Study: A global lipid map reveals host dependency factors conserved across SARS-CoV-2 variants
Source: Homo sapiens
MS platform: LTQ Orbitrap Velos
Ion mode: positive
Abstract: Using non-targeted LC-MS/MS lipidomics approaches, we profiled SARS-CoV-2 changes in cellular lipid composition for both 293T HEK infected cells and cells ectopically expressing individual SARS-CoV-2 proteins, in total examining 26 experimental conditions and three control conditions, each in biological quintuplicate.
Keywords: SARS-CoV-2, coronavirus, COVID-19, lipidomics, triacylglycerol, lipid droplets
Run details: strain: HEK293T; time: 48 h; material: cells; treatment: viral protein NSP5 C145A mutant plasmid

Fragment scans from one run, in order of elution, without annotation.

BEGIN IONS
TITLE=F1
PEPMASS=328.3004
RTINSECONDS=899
327.110 8
327.197 19
327.290 201
327.346 57
327.382 11
328.113 20
328.175 13
328.207 139
328.273 21
328.299 999
END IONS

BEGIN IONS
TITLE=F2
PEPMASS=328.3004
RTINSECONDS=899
117.006 687
119.962 76
134.055 73
145.115 87
159.035 120
160.153 102
173.204 84
187.038 129
192.010 102
201.201 89
202.163 85
216.183 171
229.216 120
230.231 183
243.253 130
244.255 183
257.302 247
258.266 70
259.172 78
268.300 74
271.280 182
283.143 94
284.117 107
286.271 639
309.386 157
310.371 999
311.358 315
320.015 78
END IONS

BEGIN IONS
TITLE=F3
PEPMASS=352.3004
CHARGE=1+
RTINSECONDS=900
123.159 218
171.047 254
185.126 75
195.144 101
197.213 328
198.208 103
199.171 101
205.138 136
211.204 110
212.869 184
215.148 93
230.276 92
241.219 133
242.276 140
251.233 122
253.226 241
256.217 279
268.321 231
282.329 118
292.233 186
295.236 267
309.286 183
310.364 212
317.346 125
324.385 79
334.380 999
336.361 99
338.329 118
END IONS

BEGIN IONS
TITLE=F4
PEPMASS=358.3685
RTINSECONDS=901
357.246 36
357.322 12
357.357 372
358.171 6
358.219 6
358.254 183
358.325 20
358.368 999
END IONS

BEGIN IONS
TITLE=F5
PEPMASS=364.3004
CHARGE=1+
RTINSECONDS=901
363.208 5
363.289 247
364.118 7
364.213 49
364.265 26
364.300 999
END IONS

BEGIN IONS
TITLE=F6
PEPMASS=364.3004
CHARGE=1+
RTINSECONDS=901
199.175 223
209.106 256
223.243 318
225.205 423
235.156 211
238.167 588
248.093 198
251.229 194
252.318 671
253.240 219
261.276 211
266.251 999
267.153 232
268.275 203
271.049 401
279.300 665
280.153 492
290.303 251
293.284 910
294.282 654
307.298 251
308.295 249
321.326 819
322.359 827
335.368 223
346.389 729
347.273 674
355.765 230
END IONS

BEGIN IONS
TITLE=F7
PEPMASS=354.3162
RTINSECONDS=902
312.328 6
354.313 999
END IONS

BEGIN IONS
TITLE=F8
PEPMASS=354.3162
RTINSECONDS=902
95.115 60
109.116 71
116.028 67
173.103 63
175.043 85
178.148 70
184.083 61
199.214 182
200.245 85
201.173 64
230.156 83
237.196 81
240.102 99
241.236 145
251.917 61
257.258 72
272.300 58
283.346 92
284.339 60
286.327 59
297.229 111
309.373 126
319.259 110
336.385 999
337.291 60
346.216 70
347.069 62
349.133 130
END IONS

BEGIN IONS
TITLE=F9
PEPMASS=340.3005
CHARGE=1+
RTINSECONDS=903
108.956 120
135.177 163
136.045 134
149.108 297
170.111 129
173.145 141
177.088 150
199.211 167
212.202 119
213.249 119
223.084 133
228.198 107
241.251 162
242.206 125
247.278 559
248.186 134
256.289 120
257.304 187
265.299 507
266.305 208
269.235 135
270.180 122
284.336 161
304.234 428
305.278 214
312.306 615
321.330 101
322.352 999
END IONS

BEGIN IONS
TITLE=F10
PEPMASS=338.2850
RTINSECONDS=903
97.101 8
256.265 5
303.305 17
321.316 22
338.285 999
END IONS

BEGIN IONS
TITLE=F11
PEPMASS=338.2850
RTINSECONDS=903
109.081 40
111.145 40
121.060 35
122.984 25
128.109 36
135.116 49
137.110 29
139.037 30
142.062 33
149.163 34
156.153 21
177.133 28
184.074 53
185.119 24
198.180 44
205.253 35
212.242 52
226.202 68
233.218 36
240.275 73
254.204 110
268.259 66
303.308 582
320.377 44
321.303 999
END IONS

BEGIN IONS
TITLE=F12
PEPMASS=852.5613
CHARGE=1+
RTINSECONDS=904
108.015 33
114.030 32
117.091 35
126.116 34
140.045 32
164.012 31
173.082 36
183.910 33
184.074 999
193.077 36
241.181 33
286.991 326
308.148 37
318.031 37
335.839 52
370.326 31
436.999 33
504.402 39
552.527 33
567.478 32
614.902 33
640.580 34
687.006 34
697.989 40
765.445 107
END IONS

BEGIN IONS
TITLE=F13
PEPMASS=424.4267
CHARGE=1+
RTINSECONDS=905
95.092 36
105.117 86
177.133 27
203.225 33
208.131 45
225.081 340
233.274 27
238.124 25
245.213 31
250.313 25
254.267 26
260.298 25
270.236 35
297.346 24
300.130 40
301.187 999
312.293 39
314.357 33
326.259 45
328.335 67
329.276 40
354.259 49
364.381 30
368.269 61
382.355 72
392.390 44
406.407 495
407.350 117
END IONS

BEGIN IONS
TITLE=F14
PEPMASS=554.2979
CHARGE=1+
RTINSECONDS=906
181.973 999
199.984 31
288.037 158
311.295 155
END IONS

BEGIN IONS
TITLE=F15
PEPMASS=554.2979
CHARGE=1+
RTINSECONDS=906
181.969 113
288.288 999
END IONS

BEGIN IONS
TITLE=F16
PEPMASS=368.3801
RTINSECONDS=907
284.425 298
285.572 999
286.360 38
END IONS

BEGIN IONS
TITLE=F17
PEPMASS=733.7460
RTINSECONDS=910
284.241 31
366.343 516
367.436 999
368.352 595
389.354 21
527.460 46
548.270 26
554.330 25
565.460 26
566.454 22
596.914 21
635.562 33
673.622 25
675.529 70
677.441 24
678.470 22
687.613 31
697.458 65
705.890 23
714.194 25
715.587 293
716.505 48
END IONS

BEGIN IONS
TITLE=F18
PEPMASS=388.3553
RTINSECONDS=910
85.093 79
111.152 79
149.194 83
205.211 96
234.209 132
236.228 72
237.287 91
239.289 88
250.241 199
252.310 109
261.307 116
263.309 85
264.197 135
275.242 76
278.309 85
290.142 100
292.260 77
300.303 79
302.269 111
303.216 99
304.167 165
316.387 126
318.257 213
327.230 142
356.248 254
360.403 103
370.446 999
371.386 132
END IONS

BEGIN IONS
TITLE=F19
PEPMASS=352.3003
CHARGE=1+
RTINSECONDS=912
81.115 111
157.171 99
172.178 180
173.174 352
184.205 180
185.236 147
188.042 89
197.117 289
200.229 285
211.156 156
218.228 245
220.057 153
226.888 473
228.207 179
238.167 127
241.230 275
254.318 149
256.256 160
267.166 97
269.338 459
270.259 320
275.242 119
295.361 187
296.273 308
334.353 999
335.325 694
337.318 110
345.275 199
END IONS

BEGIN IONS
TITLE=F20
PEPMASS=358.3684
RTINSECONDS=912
357.247 30
357.325 9
357.358 364
358.172 5
358.219 6
358.255 169
358.301 8
358.325 12
358.369 999
END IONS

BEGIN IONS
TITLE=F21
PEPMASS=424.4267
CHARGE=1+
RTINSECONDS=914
95.071 53
105.135 294
138.173 57
143.177 44
166.215 45
179.112 57
201.106 112
217.259 50
225.161 533
241.257 36
250.291 79
257.274 48
260.293 70
281.124 70
286.311 132
301.133 999
312.296 81
318.379 56
325.341 73
328.298 108
332.341 50
341.224 44
353.419 80
374.388 78
396.466 55
406.414 943
407.320 629
409.436 101
END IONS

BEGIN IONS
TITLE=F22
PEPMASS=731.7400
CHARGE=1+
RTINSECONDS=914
366.407 999
507.368 28
644.618 53
672.683 29
673.565 75
685.525 33
687.514 22
703.287 27
713.633 136
714.692 30
END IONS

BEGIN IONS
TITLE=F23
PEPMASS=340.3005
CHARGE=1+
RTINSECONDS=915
339.196 8
339.288 140
339.327 149
340.112 8
340.208 48
340.300 999
340.354 64
END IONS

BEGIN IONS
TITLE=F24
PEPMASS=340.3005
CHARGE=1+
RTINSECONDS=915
84.057 117
97.113 602
107.110 110
115.065 103
121.059 429
147.153 85
157.170 86
163.212 95
169.204 86
182.171 158
182.948 91
199.238 274
203.229 99
208.999 133
213.208 166
214.163 91
241.165 112
242.180 176
266.328 336
269.307 423
283.230 382
293.339 170
322.320 999
326.233 155
333.311 99
334.287 101
END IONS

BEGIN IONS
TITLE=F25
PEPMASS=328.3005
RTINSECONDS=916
117.073 5
328.299 999
END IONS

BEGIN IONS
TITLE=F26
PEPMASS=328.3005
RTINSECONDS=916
117.075 999
136.059 57
142.957 94
145.140 348
159.148 162
173.078 276
174.206 130
202.214 118
216.238 168
225.158 111
227.236 138
243.253 436
250.264 66
251.054 79
252.039 137
253.315 118
257.259 171
272.852 40
274.222 143
297.314 56
300.184 43
310.367 590
311.310 303
313.389 42
314.361 127
319.110 148
320.074 73
323.841 86
END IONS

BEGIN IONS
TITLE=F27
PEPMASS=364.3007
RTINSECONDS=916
363.203 6
363.288 207
364.117 6
364.213 34
364.300 999
364.345 9
364.357 13
364.387 5
END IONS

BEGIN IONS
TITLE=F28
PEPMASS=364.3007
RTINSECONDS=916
159.117 183
210.164 249
211.234 208
223.233 310
224.078 442
227.227 192
237.282 258
238.243 190
239.211 212
248.152 227
251.219 322
252.258 424
253.241 255
279.255 199
280.238 397
282.319 194
290.360 297
293.256 363
294.277 394
307.309 461
308.219 283
321.389 197
322.393 238
328.088 221
334.231 180
345.325 474
346.368 999
347.391 243
END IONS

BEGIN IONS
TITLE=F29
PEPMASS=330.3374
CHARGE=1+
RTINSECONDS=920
312.327 6
330.339 999
END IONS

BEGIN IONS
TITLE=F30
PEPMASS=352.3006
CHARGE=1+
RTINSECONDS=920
145.075 271
169.218 204
171.064 680
185.002 264
198.193 256
199.176 524
200.158 208
211.138 212
226.189 245
227.227 468
228.221 286
239.207 350
240.134 559
241.262 619
253.237 408
254.261 292
255.244 275
268.039 270
269.307 353
281.215 612
283.186 363
295.290 319
310.088 206
316.357 267
333.244 257
334.217 910
335.387 999
337.259 212
END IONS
